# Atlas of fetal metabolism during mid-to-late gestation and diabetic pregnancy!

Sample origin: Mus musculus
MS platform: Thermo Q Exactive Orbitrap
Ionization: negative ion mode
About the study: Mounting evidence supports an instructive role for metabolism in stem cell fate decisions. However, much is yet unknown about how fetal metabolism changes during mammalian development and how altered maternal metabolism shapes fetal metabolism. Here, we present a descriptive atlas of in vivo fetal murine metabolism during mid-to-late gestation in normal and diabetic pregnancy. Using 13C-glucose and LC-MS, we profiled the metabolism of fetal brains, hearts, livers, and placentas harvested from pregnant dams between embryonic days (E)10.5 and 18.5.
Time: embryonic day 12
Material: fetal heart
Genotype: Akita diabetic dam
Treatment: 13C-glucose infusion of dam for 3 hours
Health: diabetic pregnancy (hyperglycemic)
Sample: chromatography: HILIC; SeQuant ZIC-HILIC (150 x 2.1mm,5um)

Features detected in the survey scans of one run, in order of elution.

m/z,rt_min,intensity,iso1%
425.256,1.52,1.8e5,-
79.955,1.52,1.7e5,-
305.247,1.56,2.1e5,-
251.201,1.56,2.0e5,-
254.909,1.56,1.7e5,-
375.311,1.61,1.9e5,-
341.270,1.61,1.6e5,-
299.186,1.65,2.1e5,-
267.160,1.65,1.9e5,-
280.227,1.70,2.2e5,-
277.143,1.70,2.1e5,-
221.154,1.70,2.0e5,-
350.246,1.70,1.8e5,-
349.201,1.75,2.1e5,-
362.210,1.75,2.0e5,-
196.133,1.75,2.0e5,-
209.154,1.75,1.9e5,-
287.149,1.75,1.7e5,-
285.133,1.75,1.6e5,-
221.044,1.75,1.4e5,-
153.091,1.79,2.3e5,-
150.947,1.79,2.3e5,-
331.191,1.79,2.2e5,-
342.227,1.79,2.1e5,-
329.175,1.79,2.1e5,-
179.070,1.79,1.9e5,-
305.222,1.79,1.8e5,-
323.233,1.79,1.8e5,-
285.170,1.79,1.8e5,-
343.212,1.79,1.7e5,-
201.123,1.79,1.6e5,-
224.128,1.84,2.3e5,-
208.133,1.84,2.2e5,-
241.107,1.84,2.1e5,-
240.160,1.84,2.0e5,-
331.175,1.84,2.0e5,-
289.165,1.89,2.3e5,-
167.070,1.89,1.3e5,-
211.096,1.93,2.2e5,-
156.102,1.93,2.2e5,-
